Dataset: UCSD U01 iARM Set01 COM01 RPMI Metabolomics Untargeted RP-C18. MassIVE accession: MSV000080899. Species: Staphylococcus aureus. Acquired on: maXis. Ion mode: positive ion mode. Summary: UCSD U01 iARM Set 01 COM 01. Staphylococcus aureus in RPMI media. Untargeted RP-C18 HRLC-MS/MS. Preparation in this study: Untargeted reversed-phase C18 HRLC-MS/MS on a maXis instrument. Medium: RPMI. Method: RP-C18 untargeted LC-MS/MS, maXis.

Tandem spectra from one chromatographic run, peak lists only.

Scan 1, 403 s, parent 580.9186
#m/z (Th)	Intensity
117.097	999
175.138	362
311.299	409
368.357	895
389.258	427

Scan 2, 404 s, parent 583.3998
#m/z (Th)	Intensity
117.095	53
311.297	38
368.356	151
369.355	46
389.256	60
447.288	47
558.007	33
583.397	999

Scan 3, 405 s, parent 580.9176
#m/z (Th)	Intensity
117.099	764
175.135	525
233.185	337
368.361	999
369.364	931

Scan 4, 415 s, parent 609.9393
#m/z (Th)	Intensity
117.096	854
175.139	999
233.176	446
389.256	305
447.293	357

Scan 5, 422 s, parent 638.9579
#m/z (Th)	Intensity
117.096	999
175.138	500
233.179	403

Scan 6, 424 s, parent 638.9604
#m/z (Th)	Intensity
101.103	172
117.096	999
175.138	487
176.142	256
233.177	346
255.162	168
283.271	166
291.221	262
313.209	235
371.239	271
389.260	187
429.293	292

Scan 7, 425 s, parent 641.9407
#m/z (Th)	Intensity
81.040	21
117.097	104
175.138	116
177.119	22
215.146	21
233.175	41
371.242	29
447.298	36
505.340	25
603.415	22
641.940	999

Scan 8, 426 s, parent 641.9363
#m/z (Th)	Intensity
81.038	36
117.098	84
175.138	70
233.184	30
313.201	31
389.259	64
447.298	30
505.338	34
640.428	53
641.940	999

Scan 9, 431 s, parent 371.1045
#m/z (Th)	Intensity
73.054	157
91.063	107
149.051	80
151.032	60
167.060	109
169.035	67
267.003	321
268.002	80
268.985	185
269.979	103
281.052	119
283.035	268
284.965	80
285.014	999
286.013	202
287.012	126
299.065	642
300.068	139
301.063	71
303.022	125
368.428	133
369.428	53

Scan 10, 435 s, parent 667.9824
#m/z (Th)	Intensity
115.082	260
117.098	999
157.108	113
175.138	690
176.142	197
233.177	392
255.164	117
283.268	110
331.214	127
389.254	178
447.306	133
487.325	116

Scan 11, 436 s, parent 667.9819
#m/z (Th)	Intensity
115.081	350
117.098	999
175.136	462
186.131	176
229.156	166
233.178	353
255.163	275
291.219	204
331.202	157
371.248	214
429.292	180
487.327	178
563.378	180
621.421	176

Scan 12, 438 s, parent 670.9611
#m/z (Th)	Intensity
117.097	94
175.138	99
186.130	48
233.178	34
313.207	50
505.331	39
669.455	117
670.962	999
